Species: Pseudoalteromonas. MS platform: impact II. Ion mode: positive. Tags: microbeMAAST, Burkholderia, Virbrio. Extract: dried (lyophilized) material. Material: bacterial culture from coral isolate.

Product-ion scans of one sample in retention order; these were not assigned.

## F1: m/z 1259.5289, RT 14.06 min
* 1259.524; 999
* 1255.578; 22
* 241.107; 15
* 155.070; 43
* 69.032; 10

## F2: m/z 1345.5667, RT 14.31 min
* 1345.563; 999
* 155.070; 48

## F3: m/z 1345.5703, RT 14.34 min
* 1345.563; 999
* 155.070; 46

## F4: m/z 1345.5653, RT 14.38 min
* 1345.562; 999
* 1342.617; 13
* 1341.610; 20
* 241.107; 15
* 155.070; 43

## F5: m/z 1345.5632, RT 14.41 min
* 1345.565; 999
* 1341.619; 26
* 241.108; 20
* 155.071; 45

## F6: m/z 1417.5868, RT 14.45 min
* 1417.583; 999
* 241.106; 16
* 155.069; 52

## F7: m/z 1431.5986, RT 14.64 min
* 1431.599; 999
* 241.106; 24
* 155.070; 46

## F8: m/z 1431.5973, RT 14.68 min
* 1431.600; 999
* 1427.648; 17
* 327.145; 12
* 241.107; 21
* 155.070; 41

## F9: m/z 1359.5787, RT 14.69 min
* 1359.578; 999
* 155.070; 55

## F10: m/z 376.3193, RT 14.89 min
* 376.318; 999
* 374.265; 259
* 358.311; 79
* 121.065; 54
* 105.071; 128

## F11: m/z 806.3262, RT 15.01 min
* 806.323; 999
* 804.337; 144
* 803.822; 211
* 803.313; 140
* 367.136; 67
* 281.099; 68
* 173.081; 53
* 155.071; 168
* 69.034; 130

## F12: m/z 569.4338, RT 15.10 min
* 569.431; 437
* 302.231; 195
* 301.227; 999
* 257.165; 42
* 105.070; 110

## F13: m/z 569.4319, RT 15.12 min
* 569.431; 490
* 302.231; 178
* 301.227; 999
* 257.165; 37
* 105.070; 92

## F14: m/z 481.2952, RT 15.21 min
* 481.293; 999
* 127.050; 286
* 105.072; 49
* 99.044; 92
* 86.097; 56

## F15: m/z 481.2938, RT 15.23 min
* 481.292; 999
* 127.050; 314
* 105.071; 48
* 99.044; 65
* 86.096; 44

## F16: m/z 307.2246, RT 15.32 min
* 307.224; 999
* 109.065; 49

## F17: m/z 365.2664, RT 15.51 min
* 365.267; 999
* 193.122; 67
* 121.064; 51
* 116.071; 349
* 70.065; 139

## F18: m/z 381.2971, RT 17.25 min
* 381.296; 999
* 130.086; 107
* 116.070; 44
* 70.066; 49

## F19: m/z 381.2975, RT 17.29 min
* 381.297; 999
* 130.087; 73
* 116.071; 63
* 70.066; 34

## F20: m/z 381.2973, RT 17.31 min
* 381.297; 999
* 130.086; 74
* 116.070; 55
* 105.070; 29
* 70.065; 42

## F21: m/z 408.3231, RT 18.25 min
* 408.323; 999
* 105.070; 51

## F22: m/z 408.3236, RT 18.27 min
* 408.323; 999
* 105.070; 54

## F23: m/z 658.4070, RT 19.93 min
* 658.406; 999
* 615.418; 60
* 614.415; 110
* 531.343; 90
* 206.054; 42

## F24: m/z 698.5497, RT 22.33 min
* 698.551; 999
* 680.539; 91
* 340.227; 67
* 298.182; 97
* 280.169; 59
* 174.128; 115
* 105.070; 73
* 95.087; 43
* 81.070; 46

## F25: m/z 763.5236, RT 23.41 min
* 763.526; 298
* 197.079; 17
* 102.074; 42
* 101.071; 999

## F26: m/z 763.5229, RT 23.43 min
* 763.526; 848
* 197.080; 43
* 102.073; 38
* 101.071; 999

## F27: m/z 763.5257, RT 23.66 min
* 763.524; 999
* 272.101; 28
* 257.078; 26
* 173.093; 39

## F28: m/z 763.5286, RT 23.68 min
* 763.526; 999
* 272.105; 26
* 173.093; 29

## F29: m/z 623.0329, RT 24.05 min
* 623.030; 999
* 558.016; 301
* 540.006; 819
* 477.989; 508
* 475.993; 339
* 455.987; 254
* 415.972; 272
* 413.976; 303
* 393.972; 423
* 351.960; 247
* 331.953; 356
* 290.927; 147
* 289.942; 182
* 269.936; 167

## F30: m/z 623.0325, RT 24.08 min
* 623.031; 999
* 558.017; 284
* 541.006; 121
* 540.006; 759
* 477.990; 391
* 475.992; 313
* 455.988; 272
* 415.971; 200
* 413.976; 230
* 393.970; 452
* 351.960; 152
* 331.953; 205
* 269.938; 126
* 125.991; 161

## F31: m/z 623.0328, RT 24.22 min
* 623.031; 999
* 558.018; 297
* 540.006; 804
* 477.989; 415
* 475.993; 339
* 455.987; 272
* 415.972; 223
* 413.977; 290
* 393.971; 458
* 351.959; 170
* 331.953; 308
* 289.943; 152
* 269.938; 139
* 125.991; 136

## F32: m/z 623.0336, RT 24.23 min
* 623.031; 999
* 558.017; 280
* 540.006; 789
* 477.990; 483
* 475.993; 344
* 455.988; 310
* 415.972; 196
* 413.978; 276
* 393.972; 431
* 373.964; 114
* 351.960; 212
* 331.954; 275
* 289.944; 179
* 269.937; 145

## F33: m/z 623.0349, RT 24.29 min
* 623.032; 999
* 558.018; 295
* 540.006; 792
* 477.990; 433
* 475.993; 282
* 455.987; 307
* 415.973; 234
* 413.977; 190
* 393.971; 429
* 351.960; 190
* 331.955; 195
* 311.948; 109
* 291.939; 108
* 289.943; 188

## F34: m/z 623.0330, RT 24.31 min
* 623.031; 999
* 558.016; 259
* 540.006; 671
* 477.989; 400
* 475.992; 319
* 455.987; 265
* 415.972; 186
* 413.976; 226
* 393.970; 348
* 351.958; 141
* 331.953; 241
* 289.942; 186
* 269.937; 112
* 125.992; 121

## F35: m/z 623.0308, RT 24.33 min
* 623.031; 999
* 558.016; 293
* 540.006; 715
* 477.989; 389
* 475.992; 339
* 455.987; 317
* 415.973; 192
* 413.977; 253
* 393.971; 403
* 353.956; 117
* 351.960; 169
* 331.953; 256
* 289.944; 165
* 269.937; 122

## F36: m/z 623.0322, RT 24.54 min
* 623.032; 999
* 558.016; 259
* 540.006; 842
* 477.988; 444
* 475.993; 343
* 455.988; 264
* 415.972; 212
* 413.977; 242
* 393.970; 400
* 351.961; 191
* 331.955; 289
* 290.928; 113
* 289.944; 139
* 269.936; 114

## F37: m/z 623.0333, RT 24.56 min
* 623.031; 999
* 558.016; 328
* 540.006; 793
* 477.989; 438
* 475.994; 326
* 457.983; 132
* 455.988; 304
* 415.974; 220
* 413.977; 270
* 393.972; 463
* 353.956; 134
* 351.960; 204
* 331.954; 285
* 289.944; 194

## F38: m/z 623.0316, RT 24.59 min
* 623.031; 999
* 558.016; 275
* 540.006; 735
* 477.988; 406
* 475.994; 273
* 455.987; 261
* 415.971; 164
* 413.976; 200
* 393.970; 381
* 351.960; 199
* 331.954; 214
* 289.942; 130
* 269.936; 105
* 125.991; 128

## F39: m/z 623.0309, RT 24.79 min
* 623.032; 999
* 558.017; 265
* 540.007; 766
* 477.989; 422
* 475.994; 245
* 455.988; 265
* 415.972; 181
* 413.978; 212
* 393.970; 372
* 353.955; 109
* 351.961; 176
* 331.955; 252
* 289.943; 149
* 269.938; 123

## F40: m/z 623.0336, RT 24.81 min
* 623.032; 999
* 558.016; 299
* 541.010; 105
* 540.006; 749
* 477.989; 398
* 475.995; 287
* 455.988; 285
* 415.974; 177
* 413.976; 197
* 393.971; 384
* 351.959; 152
* 331.954; 256
* 290.926; 115
* 289.943; 155

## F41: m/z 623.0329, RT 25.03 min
* 623.031; 999
* 558.015; 266
* 540.005; 771
* 477.989; 427
* 475.996; 262
* 455.988; 332
* 415.974; 216
* 413.978; 301
* 393.970; 422
* 351.962; 163
* 331.952; 318
* 289.942; 171
* 269.937; 156
* 125.992; 160

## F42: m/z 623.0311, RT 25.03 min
* 623.033; 841
* 558.019; 347
* 540.008; 999
* 477.991; 498
* 475.995; 456
* 455.988; 301
* 415.973; 328
* 413.977; 375
* 393.971; 597
* 351.961; 294
* 331.954; 398
* 290.928; 163
* 289.943; 284
* 269.936; 159

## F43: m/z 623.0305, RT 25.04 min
* 623.032; 999
* 558.015; 277
* 540.007; 910
* 477.991; 536
* 475.994; 376
* 455.988; 363
* 415.972; 239
* 413.979; 312
* 393.971; 518
* 351.962; 270
* 331.954; 321
* 291.939; 139
* 289.944; 239
* 269.937; 162

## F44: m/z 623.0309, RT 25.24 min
* 623.032; 999
* 558.017; 286
* 540.007; 707
* 477.990; 340
* 475.995; 325
* 455.987; 293
* 415.972; 258
* 413.978; 317
* 393.970; 458
* 353.956; 133
* 351.957; 217
* 331.956; 273
* 289.945; 134
* 125.992; 192

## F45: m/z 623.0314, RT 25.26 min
* 623.031; 999
* 558.017; 310
* 540.007; 846
* 477.991; 509
* 475.993; 348
* 455.987; 321
* 415.974; 275
* 413.977; 275
* 393.970; 544
* 351.960; 306
* 331.955; 354
* 291.940; 172
* 289.943; 261
* 269.936; 172

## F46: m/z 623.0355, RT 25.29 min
* 623.032; 999
* 558.015; 279
* 540.007; 785
* 477.991; 462
* 475.994; 276
* 455.985; 242
* 415.973; 160
* 413.978; 279
* 393.971; 405
* 351.959; 166
* 331.954; 226
* 291.940; 122
* 289.943; 147
* 125.991; 129

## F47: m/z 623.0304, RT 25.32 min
* 623.032; 999
* 558.019; 250
* 540.007; 822
* 477.988; 443
* 475.993; 307
* 455.991; 244
* 415.975; 160
* 413.975; 239
* 393.971; 386
* 351.961; 131
* 331.953; 193
* 289.942; 160
* 125.991; 161

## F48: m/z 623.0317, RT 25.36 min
* 623.032; 999
* 558.017; 249
* 540.008; 809
* 477.988; 501
* 475.992; 295
* 455.987; 283
* 415.974; 261
* 413.979; 219
* 393.972; 443
* 351.963; 210
* 331.954; 266
* 289.943; 179
* 269.940; 149

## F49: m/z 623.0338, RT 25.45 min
* 623.033; 999
* 558.017; 443
* 540.006; 909
* 477.992; 479
* 475.993; 407
* 455.987; 336
* 415.974; 233
* 413.977; 234
* 393.972; 545
* 331.956; 296
* 289.943; 249
* 269.937; 159
* 125.993; 182

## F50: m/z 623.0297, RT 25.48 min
* 623.033; 999
* 558.016; 318
* 540.007; 703
* 477.989; 376
* 475.994; 259
* 455.986; 315
* 415.973; 220
* 413.978; 201
* 393.971; 398
* 351.961; 214
* 331.956; 221
* 290.928; 116
* 289.943; 167
* 125.991; 133

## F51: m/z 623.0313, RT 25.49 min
* 623.031; 999
* 558.016; 277
* 540.006; 770
* 477.990; 405
* 475.994; 298
* 455.986; 265
* 415.973; 252
* 413.976; 297
* 393.971; 545
* 351.960; 225
* 331.953; 280
* 289.942; 229
* 269.937; 151
* 125.991; 159

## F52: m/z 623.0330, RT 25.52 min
* 623.032; 999
* 558.016; 236
* 540.004; 841
* 477.991; 484
* 475.993; 402
* 455.984; 262
* 415.971; 224
* 413.975; 265
* 393.970; 526
* 351.960; 194
* 331.953; 304
* 289.943; 209
* 269.937; 142
* 125.991; 128

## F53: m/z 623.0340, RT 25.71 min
* 623.033; 999
* 558.018; 282
* 540.006; 687
* 477.991; 383
* 475.997; 281
* 455.989; 219
* 415.972; 184
* 413.979; 250
* 393.971; 355
* 351.960; 171
* 331.954; 204
* 291.940; 120
* 289.943; 216
* 269.937; 119

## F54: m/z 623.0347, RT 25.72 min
* 623.032; 999
* 558.019; 332
* 540.009; 791
* 477.991; 477
* 475.994; 318
* 455.990; 331
* 415.975; 208
* 413.976; 241
* 393.972; 460
* 351.958; 183
* 331.956; 304
* 289.945; 155
* 269.939; 157

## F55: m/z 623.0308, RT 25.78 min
* 623.030; 999
* 558.016; 324
* 540.007; 826
* 477.991; 434
* 475.994; 259
* 457.984; 112
* 455.988; 212
* 415.972; 208
* 413.976; 249
* 393.971; 246
* 351.960; 143
* 331.953; 241
* 289.943; 187

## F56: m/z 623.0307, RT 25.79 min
* 623.032; 999
* 558.017; 331
* 540.006; 871
* 477.991; 506
* 475.996; 424
* 455.987; 339
* 415.972; 299
* 413.979; 292
* 393.970; 410
* 351.960; 282
* 331.954; 332
* 291.939; 203
* 289.944; 209
* 125.992; 225
